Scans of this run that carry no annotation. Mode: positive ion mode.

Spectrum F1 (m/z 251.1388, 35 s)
72.082 ... 4
89.037 ... 7
110.072 ... 6
117.035 ... 8
135.045 ... 24
136.046 ... 4
145.029 ... 23
153.039 ... 4
163.040 ... 100
164.037 ... 9

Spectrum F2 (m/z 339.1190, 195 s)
163.087 ... 5
173.072 ... 7
175.086 ... 10
191.082 ... 100
192.087 ... 12
233.090 ... 5
321.110 ... 19

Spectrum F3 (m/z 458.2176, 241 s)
137.058 ... 5
175.073 ... 3
245.098 ... 3
249.092 ... 3
261.094 ... 3
262.096 ... 3
277.087 ... 4
277.125 ... 5
294.080 ... 3
307.092 ... 3
309.115 ... 8
366.108 ... 5
369.134 ... 34
370.139 ... 7
381.068 ... 3
381.134 ... 100
382.137 ... 26
383.142 ... 4
399.146 ... 33
400.148 ... 11
401.156 ... 3
458.221 ... 6

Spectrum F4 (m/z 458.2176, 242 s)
137.062 ... 4
245.093 ... 5
248.081 ... 4
277.125 ... 4
279.103 ... 4
290.095 ... 7
291.100 ... 6
294.090 ... 7
309.113 ... 12
337.111 ... 4
349.106 ... 5
366.113 ... 9
369.134 ... 40
370.139 ... 6
381.133 ... 100
382.137 ... 30
383.138 ... 11
399.145 ... 34
400.151 ... 10

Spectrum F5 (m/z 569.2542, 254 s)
127.042 ... 5
145.050 ... 8
163.061 ... 4
219.015 ... 6
237.026 ... 5
263.061 ... 4
279.041 ... 4
289.214 ... 8
308.160 ... 5
317.168 ... 6
379.028 ... 4
407.201 ... 4
423.081 ... 5
441.090 ... 5
488.225 ... 13
488.729 ... 6
497.229 ... 7
569.255 ... 100

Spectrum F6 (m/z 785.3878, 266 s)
120.080 ... 6
136.076 ... 6
146.060 ... 54
163.068 ... 6
177.054 ... 20
182.080 ... 17
202.120 ... 5
225.160 ... 9
281.133 ... 7
287.054 ... 100
288.053 ... 14
301.152 ... 5
309.125 ... 18
310.126 ... 9
416.180 ... 6
448.187 ... 9
449.193 ... 5
488.253 ... 6
505.280 ... 7
640.329 ... 6
700.305 ... 10
785.383 ... 10

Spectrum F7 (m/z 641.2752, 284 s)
127.038 ... 8
145.052 ... 6
263.060 ... 7
289.215 ... 5
353.092 ... 5
398.212 ... 4
452.271 ... 5
480.207 ... 5
560.251 ... 23
560.751 ... 14
561.244 ... 7
641.275 ... 100

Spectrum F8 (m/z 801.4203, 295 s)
271.242 ... 5
799.403 ... 7
801.424 ... 100

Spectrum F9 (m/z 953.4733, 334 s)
177.054 ... 100
178.058 ... 12
323.113 ... 60
324.117 ... 9
469.172 ... 2

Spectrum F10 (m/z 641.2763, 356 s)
97.029 ... 4
127.040 ... 4
145.049 ... 7
200.045 ... 6
241.049 ... 4
263.060 ... 38
272.064 ... 4
335.179 ... 4
344.087 ... 100
345.089 ... 9
381.072 ... 8
398.196 ... 7
398.699 ... 5
479.222 ... 31
479.722 ... 13
480.222 ... 6
488.225 ... 7
488.729 ... 4
525.120 ... 6
560.252 ... 11
560.751 ... 6
641.276 ... 47

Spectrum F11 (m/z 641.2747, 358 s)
127.037 ... 7
145.049 ... 11
158.995 ... 4
177.009 ... 4
200.045 ... 4
263.059 ... 42
264.068 ... 5
272.068 ... 4
335.181 ... 5
344.087 ... 100
345.095 ... 8
381.070 ... 8
398.197 ... 14
398.691 ... 5
479.226 ... 25
479.726 ... 20
480.230 ... 4
488.230 ... 6
525.111 ... 4
560.249 ... 9
560.752 ... 6
641.272 ... 48

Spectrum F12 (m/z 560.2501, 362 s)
137.063 ... 5
145.051 ... 9
158.996 ... 7
177.006 ... 9
191.037 ... 9
263.058 ... 15
265.171 ... 6
272.069 ... 6
316.191 ... 8
335.180 ... 7
398.195 ... 17
398.694 ... 11
407.203 ... 5
479.223 ... 40
479.725 ... 15
480.224 ... 7
531.294 ... 5
560.251 ... 100

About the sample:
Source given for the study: food metagenome
Mass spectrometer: maXis
Sample: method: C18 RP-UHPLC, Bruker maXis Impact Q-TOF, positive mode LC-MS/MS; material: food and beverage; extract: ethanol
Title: Global Foodomics dataset 3500
